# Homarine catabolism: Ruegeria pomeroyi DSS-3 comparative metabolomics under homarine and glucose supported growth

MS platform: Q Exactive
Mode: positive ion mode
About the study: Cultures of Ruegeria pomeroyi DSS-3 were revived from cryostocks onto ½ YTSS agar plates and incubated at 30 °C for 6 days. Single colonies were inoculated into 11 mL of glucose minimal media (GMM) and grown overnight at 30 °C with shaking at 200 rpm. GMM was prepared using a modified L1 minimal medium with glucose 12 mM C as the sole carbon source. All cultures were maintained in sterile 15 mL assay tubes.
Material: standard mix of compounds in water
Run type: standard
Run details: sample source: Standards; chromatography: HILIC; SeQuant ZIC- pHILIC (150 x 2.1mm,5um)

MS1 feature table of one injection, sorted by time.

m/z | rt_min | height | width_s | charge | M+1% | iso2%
321.004 | 9.35 | 3.7e4 | 12 | - | - | -
117.068 | 9.36 | 1.9e5 | 14 | - | - | -
266.124 | 9.36 | 6.1e4 | 15 | - | - | -
116.137 | 9.38 | 4.1e4 | 4 | - | - | -
290.269 | 9.39 | 3.9e4 | 26 | - | - | -
274.274 | 9.39 | 3.6e4 | 7 | - | - | -
243.207 | 9.39 | 3.4e4 | 7 | - | - | -
152.070 | 9.39 | 3.2e4 | 5 | - | - | -
410.103 | 9.41 | 6.6e4 | 9 | - | - | -
226.781 | 9.41 | 4.2e4 | 15 | - | - | -
492.324 | 9.41 | 3.8e4 | 23 | - | - | -
232.119 | 9.42 | 4.7e4 | 23 | - | - | -
163.073 | 9.44 | 1.8e5 | 14 | - | - | -
191.091 | 9.44 | 7.5e4 | 14 | - | - | -
112.112 | 9.44 | 5.3e4 | 9 | - | - | -
75.100 | 9.44 | 5.0e4 | 15 | - | - | -
343.295 | 9.44 | 4.8e4 | 38 | - | - | -
230.248 | 9.44 | 4.3e4 | 15 | - | - | -
100.040 | 9.44 | 4.0e4 | 32 | - | - | -
211.169 | 9.44 | 3.2e4 | 15 | - | - | -
216.067 | 9.44 | 2.8e4 | 7 | - | - | -
67.042 | 9.44 | 2.8e4 | 14 | - | - | -
114.055 | 9.44 | 2.3e4 | 5 | - | - | -
184.058 | 9.45 | 1.8e5 | 15 | - | - | -
185.092 | 9.45 | 1.5e5 | 13 | - | - | -
166.048 | 9.45 | 5.5e4 | 14 | - | - | -
198.149 | 9.45 | 5.1e4 | 8 | - | - | -
225.073 | 9.45 | 5.1e4 | 13 | - | - | -
611.175 | 9.45 | 4.2e4 | 6 | - | - | -
113.046 | 9.45 | 3.2e4 | 15 | - | - | -
141.001 | 9.47 | 8.4e4 | 35 | - | - | -
270.148 | 9.47 | 3.5e4 | 17 | - | - | -
131.034 | 9.47 | 3.5e4 | 13 | - | - | -
162.614 | 9.47 | 3.4e4 | 11 | - | - | -
136.022 | 9.47 | 3.0e4 | 27 | - | - | -
134.027 | 9.47 | 2.9e4 | 19 | - | - | -
66.035 | 9.47 | 2.1e4 | 30 | - | - | -
240.053 | 9.48 | 1.7e5 | 15 | - | - | -
88.022 | 9.48 | 1.1e5 | 23 | - | - | -
250.074 | 9.48 | 6.0e4 | 27 | - | - | -
546.198 | 9.48 | 5.0e4 | 9 | - | - | -
106.052 | 9.48 | 3.8e4 | 7 | - | - | -
396.394 | 9.48 | 3.4e4 | 22 | - | - | -
212.143 | 9.48 | 3.3e4 | 26 | - | - | -
226.180 | 9.50 | 4.2e4 | 18 | - | - | -
162.185 | 9.50 | 3.9e4 | 4 | - | - | -
220.129 | 9.51 | 8.6e4 | 15 | - | - | -
206.040 | 9.51 | 4.9e4 | 8 | - | - | -
279.159 | 9.51 | 4.1e4 | 17 | - | - | -
123.081 | 9.51 | 3.0e4 | 19 | - | - | -
149.027 | 9.51 | 2.8e4 | 14 | - | - | -
157.170 | 9.51 | 2.2e4 | 18 | - | - | -
120.091 | 9.53 | 2.5e4 | 25 | - | - | -
204.123 | 9.54 | 2.5e5 | 4 | - | - | -
89.072 | 9.54 | 2.3e5 | 4 | - | - | -
75.056 | 9.54 | 2.2e5 | 27 | - | - | -
102.067 | 9.54 | 2.0e5 | 4 | - | - | -
140.082 | 9.54 | 2.0e5 | 4 | - | - | -
124.087 | 9.54 | 1.8e5 | 5 | - | - | -
103.087 | 9.54 | 1.8e5 | 4 | - | - | -
111.092 | 9.54 | 1.6e5 | 5 | - | - | -
166.123 | 9.54 | 1.6e5 | 5 | - | - | -
110.072 | 9.54 | 1.5e5 | 4 | - | - | -
232.154 | 9.54 | 1.4e5 | 5 | - | - | -
126.103 | 9.54 | 1.3e5 | 5 | - | - | -
114.066 | 9.54 | 1.2e5 | 5 | - | - | -
117.067 | 9.54 | 1.1e5 | 5 | - | - | -
146.092 | 9.54 | 1.1e5 | 6 | - | - | -
127.087 | 9.54 | 1.0e5 | 5 | - | - | -
122.071 | 9.54 | 8.9e4 | 4 | - | - | -
126.066 | 9.54 | 8.3e4 | 5 | - | - | -
84.056 | 9.54 | 8.1e4 | 5 | - | - | -
76.076 | 9.54 | 7.8e4 | 4 | - | - | -
151.097 | 9.54 | 7.8e4 | 5 | - | - | -
158.092 | 9.54 | 7.1e4 | 7 | - | - | -
100.051 | 9.54 | 6.4e4 | 3 | - | - | -
138.055 | 9.54 | 5.4e4 | 6 | - | - | -
129.066 | 9.54 | 4.0e4 | 24 | - | - | -
109.076 | 9.54 | 3.5e4 | 10 | - | - | -
89.035 | 9.54 | 3.1e4 | 12 | - | - | -
92.071 | 9.54 | 2.5e4 | 19 | - | - | -
106.053 | 9.56 | 3.8e4 | 6 | - | - | -
618.198 | 9.56 | 2.4e4 | 12 | - | - | -
95.050 | 9.56 | 2.4e4 | 12 | - | - | -
130.050 | 9.56 | 2.4e4 | 6 | - | - | -
199.180 | 9.56 | 2.0e4 | 16 | - | - | -
241.068 | 9.57 | 1.7e5 | 21 | - | - | -
463.106 | 9.57 | 7.0e4 | 19 | 1 | 20 | -
423.085 | 9.57 | 6.9e4 | 24 | - | - | -
392.288 | 9.57 | 3.3e4 | 10 | - | - | -
176.092 | 9.59 | 9.4e4 | 22 | - | - | -
396.916 | 9.59 | 3.8e4 | 20 | - | - | -
278.903 | 9.59 | 3.5e4 | 17 | - | - | -
256.263 | 9.59 | 3.0e4 | 27 | - | - | -
224.100 | 9.59 | 2.5e4 | 7 | - | - | -
124.041 | 9.59 | 2.4e4 | 6 | - | - | -
226.108 | 9.59 | 2.3e4 | 15 | - | - | -
188.128 | 9.59 | 1.9e4 | 9 | - | - | -
253.068 | 9.61 | 5.2e4 | 25 | - | - | -
195.122 | 9.61 | 2.4e4 | 26 | - | - | -
469.938 | 9.61 | 2.1e4 | 12 | - | - | -
316.285 | 9.61 | 1.9e4 | 6 | - | - | -
193.159 | 9.64 | 1.7e4 | 15 | - | - | -
219.142 | 9.64 | 1.7e4 | 7 | - | - | -
429.093 | 9.65 | 4.9e4 | 17 | - | - | -
400.887 | 9.65 | 4.2e4 | 21 | - | - | -
128.954 | 9.65 | 3.3e4 | 19 | - | - | -
199.169 | 9.65 | 2.2e4 | 8 | - | - | -
250.178 | 9.67 | 3.2e4 | 24 | - | - | -
193.095 | 9.67 | 2.7e4 | 19 | - | - | -
243.207 | 9.67 | 2.1e4 | 14 | - | - | -
164.136 | 9.67 | 1.9e4 | 18 | - | - | -
62.982 | 9.68 | 2.8e4 | 29 | - | - | -
274.274 | 9.68 | 2.6e4 | 20 | - | - | -
474.894 | 9.68 | 2.4e4 | 17 | - | - | -
104.037 | 9.68 | 2.1e4 | 11 | - | - | -
80.027 | 9.68 | 1.7e4 | 17 | - | - | -
87.092 | 9.70 | 1.5e5 | 4 | - | - | -
154.098 | 9.70 | 3.9e4 | 7 | - | - | -
340.133 | 9.70 | 3.3e4 | 15 | - | - | -
106.053 | 9.70 | 3.0e4 | 22 | - | - | -
136.087 | 9.70 | 2.8e4 | 6 | - | - | -
128.082 | 9.70 | 2.6e4 | 10 | - | - | -
150.103 | 9.70 | 2.6e4 | 11 | - | - | -
121.076 | 9.70 | 2.5e4 | 13 | - | - | -
161.100 | 9.70 | 2.5e4 | 13 | - | - | -
152.082 | 9.70 | 2.2e4 | 5 | - | - | -
111.067 | 9.70 | 2.1e4 | 12 | - | - | -
117.103 | 9.70 | 1.9e4 | 8 | - | - | -
149.082 | 9.70 | 1.7e4 | 13 | - | - | -
371.327 | 9.70 | 1.7e4 | 5 | - | - | -
187.144 | 9.71 | 4.5e4 | 49 | - | - | -
167.043 | 9.73 | 5.0e4 | 13 | - | - | -
220.133 | 9.73 | 4.4e4 | 13 | - | - | -
162.009 | 9.73 | 2.7e4 | 27 | - | - | -
266.100 | 9.73 | 2.3e4 | 20 | - | - | -
149.060 | 9.73 | 2.0e4 | 7 | - | - | -
115.050 | 9.73 | 1.9e4 | 15 | - | - | -
445.165 | 9.74 | 2.7e4 | 15 | - | - | -
93.045 | 9.74 | 2.4e4 | 19 | - | - | -
180.102 | 9.74 | 1.7e4 | 18 | - | - | -
164.029 | 9.76 | 9.4e4 | 12 | - | - | -
145.986 | 9.76 | 4.0e4 | 38 | - | - | -
552.871 | 9.76 | 2.3e4 | 21 | - | - | -
125.021 | 9.76 | 2.3e4 | 6 | - | - | -
356.881 | 9.76 | 1.9e4 | 10 | - | - | -
152.107 | 9.76 | 1.7e4 | 6 | - | - | -
397.269 | 9.78 | 2.0e4 | 10 | - | - | -
313.176 | 9.78 | 1.8e4 | 11 | - | - | -
185.053 | 9.79 | 1.7e5 | 12 | - | - | -
84.045 | 9.79 | 1.2e5 | 19 | - | - | -
213.037 | 9.79 | 1.0e5 | 14 | - | - | -
145.061 | 9.79 | 6.4e4 | 15 | - | - | -
478.865 | 9.79 | 2.3e4 | 17 | - | - | -
147.080 | 9.79 | 2.0e4 | 19 | - | - | -
228.232 | 9.79 | 1.7e4 | 17 | - | - | -
83.022 | 9.81 | 2.5e4 | 9 | - | - | -
76.040 | 9.81 | 2.0e4 | 15 | - | - | -
198.043 | 9.82 | 8.6e4 | 20 | - | - | -
537.166 | 9.82 | 2.1e4 | 12 | - | - | -
275.175 | 9.82 | 1.9e4 | 6 | - | - | -
97.077 | 9.84 | 2.0e5 | 4 | - | - | -
262.129 | 9.84 | 1.5e5 | 4 | - | - | -
85.077 | 9.84 | 1.4e5 | 4 | - | - | -
89.072 | 9.84 | 1.3e5 | 4 | - | - | -
117.066 | 9.84 | 8.3e4 | 4 | - | - | -
126.103 | 9.84 | 7.4e4 | 7 | - | - | -
102.067 | 9.84 | 7.1e4 | 7 | - | - | -
115.087 | 9.84 | 6.3e4 | 4 | - | - | -
69.045 | 9.84 | 6.0e4 | 5 | - | - | -
76.076 | 9.84 | 5.3e4 | 7 | - | - | -
122.072 | 9.84 | 4.6e4 | 6 | - | - | -
99.092 | 9.84 | 4.5e4 | 4 | - | - | -
156.077 | 9.84 | 3.2e4 | 8 | - | - | -
275.093 | 9.84 | 2.5e4 | 8 | - | - | -
139.087 | 9.84 | 2.4e4 | 6 | - | - | -
157.097 | 9.84 | 2.3e4 | 7 | - | - | -
311.074 | 9.84 | 2.0e4 | 13 | - | - | -
132.077 | 9.84 | 2.0e4 | 13 | - | - | -
133.064 | 9.84 | 1.8e4 | 17 | - | - | -
141.051 | 9.84 | 1.7e4 | 17 | - | - | -
130.050 | 9.86 | 3.5e4 | 10 | - | - | -
140.037 | 9.86 | 3.4e4 | 11 | - | - | -
115.095 | 9.86 | 2.1e4 | 24 | - | - | -
113.060 | 9.86 | 1.7e4 | 7 | - | - | -
96.081 | 9.87 | 3.1e4 | 22 | - | - | -
85.051 | 9.87 | 2.5e4 | 20 | - | - | -
352.259 | 9.87 | 2.4e4 | 19 | - | - | -
225.037 | 9.87 | 2.2e4 | 8 | - | - | -
153.077 | 9.87 | 1.9e4 | 12 | - | - | -
339.129 | 9.89 | 1.6e5 | 39 | - | - | -
97.992 | 9.89 | 7.7e4 | 19 | - | - | -
95.086 | 9.89 | 3.5e4 | 7 | - | - | -
211.169 | 9.89 | 2.4e4 | 7 | - | - | -
133.076 | 9.89 | 2.2e4 | 17 | - | - | -
195.088 | 9.89 | 1.9e4 | 17 | - | - | -
264.045 | 9.90 | 9.2e4 | 29 | - | - | -
453.151 | 9.90 | 8.0e4 | 25 | - | - | -
173.129 | 9.90 | 3.7e4 | 6 | - | - | -
163.075 | 9.90 | 3.5e4 | 19 | - | - | -
198.185 | 9.90 | 3.3e4 | 8 | - | - | -
95.019 | 9.90 | 3.2e4 | 25 | - | - | -
161.092 | 9.92 | 9.0e4 | 32 | - | - | -
553.173 | 9.92 | 5.1e4 | 13 | - | - | -
531.191 | 9.92 | 4.7e4 | 22 | - | - | -
229.199 | 9.92 | 4.3e4 | 18 | - | - | -
184.061 | 9.92 | 4.2e4 | 16 | - | - | -
82.053 | 9.92 | 4.1e4 | 10 | - | - | -
382.129 | 9.92 | 3.9e4 | 17 | - | - | -
191.111 | 9.93 | 5.2e4 | 49 | - | - | -
523.205 | 9.93 | 4.3e4 | 10 | - | - | -
226.776 | 9.93 | 3.6e4 | 7 | - | - | -
278.903 | 9.93 | 2.8e4 | 6 | - | - | -
222.086 | 9.95 | 1.8e5 | 26 | - | - | -
84.064 | 9.95 | 1.2e5 | 246 | - | - | -
431.169 | 9.95 | 8.1e4 | 26 | - | - | -
320.041 | 9.95 | 5.7e4 | 21 | - | - | -
601.244 | 9.95 | 5.5e4 | 9 | - | - | -
501.222 | 9.95 | 5.3e4 | 7 | - | - | -
142.123 | 9.95 | 2.4e4 | 30 | - | - | -
141.000 | 9.96 | 7.7e4 | 55 | - | - | -
461.138 | 9.96 | 6.9e4 | 22 | - | - | -
122.027 | 9.96 | 3.7e4 | 4 | - | - | -
158.154 | 9.96 | 3.1e4 | 25 | - | - | -
103.039 | 9.98 | 9.2e4 | 13 | - | - | -
211.058 | 9.98 | 7.7e4 | 29 | - | - | -
208.170 | 9.98 | 3.2e4 | 9 | - | - | -
60.067 | 9.98 | 2.9e4 | 18 | - | - | -
298.059 | 9.99 | 1.8e5 | 26 | - | - | -
313.143 | 9.99 | 7.5e4 | 24 | - | - | -
263.070 | 9.99 | 6.6e4 | 10 | - | - | -
463.196 | 9.99 | 6.5e4 | 26 | - | - | -
140.037 | 9.99 | 5.5e4 | 27 | - | - | -
158.081 | 9.99 | 4.7e4 | 6 | - | - | -
579.261 | 9.99 | 4.5e4 | 7 | - | - | -
314.122 | 9.99 | 2.9e4 | 13 | - | - | -
259.041 | 10.01 | 4.6e4 | 28 | - | - | -
188.092 | 10.01 | 4.4e4 | 34 | - | - | -
105.045 | 10.01 | 4.3e4 | 32 | - | - | -
315.301 | 10.01 | 3.0e4 | 20 | - | - | -
102.092 | 10.02 | 2.0e5 | 16 | - | - | -
204.123 | 10.02 | 2.0e5 | 6 | - | - | -
110.072 | 10.02 | 2.0e5 | 4 | - | - | -
140.082 | 10.02 | 1.8e5 | 6 | - | - | -
250.051 | 10.02 | 1.5e5 | 138 | - | - | -
139.050 | 10.02 | 1.1e5 | 6 | - | - | -
122.071 | 10.02 | 1.1e5 | 8 | - | - | -
114.066 | 10.02 | 9.1e4 | 6 | - | - | -
143.082 | 10.02 | 7.5e4 | 5 | - | - | -
125.071 | 10.02 | 7.0e4 | 24 | - | - | -
125.082 | 10.02 | 6.3e4 | 24 | - | - | -
123.056 | 10.02 | 5.8e4 | 40 | - | - | -
85.029 | 10.02 | 4.0e4 | 12 | - | - | -
439.156 | 10.02 | 4.0e4 | 10 | - | - | -
133.062 | 10.02 | 4.0e4 | 6 | - | - | -
123.933 | 10.02 | 3.9e4 | 25 | - | - | -
60.058 | 10.04 | 1.6e5 | 54 | - | - | -
255.084 | 10.04 | 5.9e4 | 29 | - | - | -
215.103 | 10.04 | 5.1e4 | 26 | - | - | -
203.015 | 10.05 | 8.9e4 | 8 | - | - | -
235.080 | 10.05 | 6.8e4 | 52 | - | - | -
116.107 | 10.05 | 4.9e4 | 21 | - | - | -
257.063 | 10.05 | 4.5e4 | 30 | - | - | -
63.064 | 10.05 | 3.9e4 | 16 | - | - | -
254.112 | 10.07 | 1.6e5 | 28 | - | - | -
401.124 | 10.07 | 5.7e4 | 28 | - | - | -
162.221 | 10.07 | 5.0e4 | 9 | - | - | -
130.050 | 10.07 | 4.3e4 | 10 | - | - | -
492.323 | 10.07 | 4.2e4 | 6 | - | - | -
367.094 | 10.07 | 4.0e4 | 8 | - | - | -
123.888 | 10.07 | 3.1e4 | 28 | - | - | -
91.055 | 10.08 | 4.9e4 | 16 | - | - | -
226.774 | 10.08 | 4.3e4 | 9 | - | - | -
106.053 | 10.08 | 3.7e4 | 12 | - | - | -
146.577 | 10.08 | 3.4e4 | 5 | - | - | -
60.082 | 10.10 | 5.2e4 | 20 | - | - | -
206.103 | 10.10 | 5.1e4 | 22 | - | - | -
390.094 | 10.10 | 4.9e4 | 27 | - | - | -
244.068 | 10.10 | 4.6e4 | 21 | - | - | -
253.105 | 10.10 | 4.6e4 | 10 | - | - | -
334.099 | 10.11 | 1.2e5 | 33 | - | - | -
382.129 | 10.11 | 4.6e4 | 6 | - | - | -
182.048 | 10.11 | 4.2e4 | 57 | - | - | -
330.085 | 10.13 | 7.3e4 | 26 | - | - | -
343.296 | 10.13 | 4.6e4 | 12 | - | - | -
523.205 | 10.13 | 4.6e4 | 10 | - | - | -
198.185 | 10.13 | 3.8e4 | 36 | - | - | -
66.035 | 10.13 | 2.4e4 | 23 | - | - | -
145.659 | 10.14 | 4.1e4 | 9 | - | - | -
206.048 | 10.14 | 3.7e4 | 15 | - | - | -
121.032 | 10.14 | 3.2e4 | 10 | - | - | -
119.084 | 10.14 | 2.1e4 | 16 | - | - | -
88.076 | 10.16 | 1.7e5 | 143 | - | - | -
209.042 | 10.16 | 6.3e4 | 11 | - | - | -
175.123 | 10.16 | 5.0e4 | 21 | - | - | -
217.090 | 10.16 | 4.1e4 | 20 | - | - | -
128.071 | 10.16 | 3.6e4 | 11 | - | - | -
69.045 | 10.16 | 3.3e4 | 46 | - | - | -
368.112 | 10.17 | 1.5e5 | 28 | - | - | -
277.199 | 10.17 | 1.1e5 | 187 | - | - | -
579.262 | 10.17 | 4.7e4 | 11 | - | - | -
105.068 | 10.17 | 3.9e4 | 15 | - | - | -
279.159 | 10.17 | 3.7e4 | 26 | - | - | -
125.108 | 10.17 | 3.6e4 | 11 | - | - | -
87.092 | 10.17 | 2.8e4 | 17 | - | - | -
211.169 | 10.17 | 2.7e4 | 17 | - | - | -
129.066 | 10.19 | 4.5e4 | 30 | - | - | -
227.103 | 10.19 | 3.3e4 | 8 | - | - | -
265.112 | 10.19 | 3.3e4 | 13 | - | - | -
113.046 | 10.19 | 3.2e4 | 13 | - | - | -
222.112 | 10.19 | 3.1e4 | 21 | - | - | -
553.173 | 10.19 | 3.0e4 | 10 | - | - | -
315.301 | 10.19 | 2.8e4 | 32 | - | - | -
221.079 | 10.21 | 5.1e4 | 28 | - | - | -
88.051 | 10.21 | 3.7e4 | 9 | - | - | -
182.081 | 10.21 | 3.1e4 | 15 | - | - | -
226.775 | 10.21 | 2.8e4 | 6 | - | - | -
623.226 | 10.21 | 2.5e4 | 6 | - | - | -
179.162 | 10.21 | 2.1e4 | 10 | - | - | -
328.090 | 10.22 | 1.9e5 | 28 | - | - | -
363.089 | 10.22 | 7.4e4 | 62 | - | - | -
89.035 | 10.22 | 2.3e4 | 44 | - | - | -
64.017 | 10.24 | 1.8e5 | 81 | - | - | -
184.060 | 10.24 | 3.3e4 | 6 | - | - | -
315.158 | 10.24 | 3.0e4 | 7 | - | - | -
250.178 | 10.24 | 2.9e4 | 10 | - | - | -
82.053 | 10.24 | 2.8e4 | 61 | - | - | -
234.185 | 10.24 | 2.4e4 | 5 | - | - | -
136.022 | 10.25 | 2.7e4 | 7 | - | - | -
147.984 | 10.25 | 2.1e4 | 22 | - | - | -
170.081 | 10.25 | 1.8e4 | 11 | - | - | -
240.142 | 10.27 | 3.7e4 | 46 | - | - | -
106.075 | 10.27 | 3.0e4 | 24 | - | - | -
474.894 | 10.27 | 2.7e4 | 13 | - | - | -
85.051 | 10.27 | 2.3e4 | 56 | - | - | -
142.086 | 10.27 | 2.0e4 | 9 | - | - | -
275.093 | 10.27 | 2.0e4 | 10 | - | - | -
236.073 | 10.28 | 5.2e4 | 76 | - | - | -
185.128 | 10.28 | 2.9e4 | 15 | - | - | -
136.076 | 10.28 | 2.7e4 | 54 | - | - | -
115.095 | 10.28 | 2.7e4 | 58 | - | - | -
228.232 | 10.28 | 2.3e4 | 23 | - | - | -
149.027 | 10.28 | 1.8e4 | 10 | - | - | -
98.985 | 10.30 | 1.8e4 | 22 | - | - | -
115.087 | 10.30 | 1.7e4 | 10 | - | - | -
172.097 | 10.31 | 2.7e4 | 11 | - | - | -
165.058 | 10.33 | 7.5e4 | 14 | - | - | -
102.128 | 10.33 | 2.1e4 | 11 | - | - | -
156.138 | 10.33 | 1.9e4 | 24 | - | - | -
243.048 | 10.34 | 4.4e4 | 28 | - | - | -
396.916 | 10.34 | 2.5e4 | 35 | - | - | -
236.102 | 10.34 | 2.1e4 | 11 | - | - | -
106.053 | 10.36 | 3.2e4 | 20 | - | - | -
219.024 | 10.36 | 3.1e4 | 20 | - | - | -
233.915 | 10.36 | 2.1e4 | 8 | - | - | -
146.081 | 10.37 | 2.0e4 | 11 | - | - | -
106.087 | 10.39 | 1.6e5 | 293 | - | - | -
271.079 | 10.39 | 3.3e4 | 31 | - | - | -
226.068 | 10.39 | 3.2e4 | 27 | - | - | -
469.938 | 10.39 | 2.5e4 | 6 | - | - | -
552.871 | 10.39 | 2.2e4 | 11 | - | - | -
84.058 | 10.39 | 2.0e4 | 9 | - | - | -
199.180 | 10.39 | 1.6e4 | 12 | - | - | -
68.050 | 10.40 | 2.1e4 | 9 | - | - | -
153.077 | 10.42 | 1.8e4 | 5 | - | - | -
108.045 | 10.44 | 3.7e4 | 16 | - | - | -
245.095 | 10.44 | 2.8e4 | 44 | - | - | -
154.123 | 10.44 | 1.8e4 | 17 | - | - | -
537.165 | 10.44 | 1.7e4 | 10 | - | - | -
112.062 | 10.45 | 3.6e4 | 24 | - | - | -
96.056 | 10.45 | 2.9e4 | 11 | - | - | -
393.169 | 10.45 | 2.9e4 | 12 | - | - | -
181.083 | 10.45 | 2.9e4 | 10 | - | - | -
218.043 | 10.45 | 2.5e4 | 22 | - | - | -
193.134 | 10.45 | 2.5e4 | 30 | - | - | -
120.081 | 10.45 | 1.6e4 | 10 | - | - | -
243.095 | 10.47 | 1.0e5 | 13 | - | - | -
127.059 | 10.47 | 2.9e4 | 12 | - | - | -
198.097 | 10.47 | 2.7e4 | 13 | - | - | -
226.053 | 10.47 | 2.5e4 | 19 | - | - | -
166.050 | 10.47 | 1.9e4 | 4 | - | - | -
96.045 | 10.48 | 2.2e5 | 18 | - | - | -
391.174 | 10.48 | 1.8e5 | 15 | - | - | -
97.029 | 10.48 | 7.5e4 | 16 | - | - | -
203.103 | 10.48 | 6.1e4 | 15 | - | - | -
258.064 | 10.48 | 5.2e4 | 19 | - | - | -
221.113 | 10.48 | 5.1e4 | 11 | - | - | -
230.248 | 10.48 | 3.5e4 | 58 | - | - | -
60.067 | 10.48 | 2.9e4 | 41 | - | - | -
126.103 | 10.48 | 1.7e4 | 12 | - | - | -
98.061 | 10.50 | 1.6e5 | 20 | - | - | -
72.045 | 10.50 | 8.2e4 | 15 | - | - | -
85.029 | 10.50 | 6.0e4 | 11 | - | - | -
421.020 | 10.50 | 1.9e4 | 14 | - | - | -
208.170 | 10.50 | 1.8e4 | 17 | - | - | -
157.097 | 10.50 | 1.7e4 | 39 | - | - | -
240.053 | 10.51 | 4.5e4 | 13 | - | - | -
107.061 | 10.51 | 2.9e4 | 45 | - | - | -
95.019 | 10.51 | 2.5e4 | 26 | - | - | -
145.050 | 10.51 | 1.8e4 | 13 | - | - | -
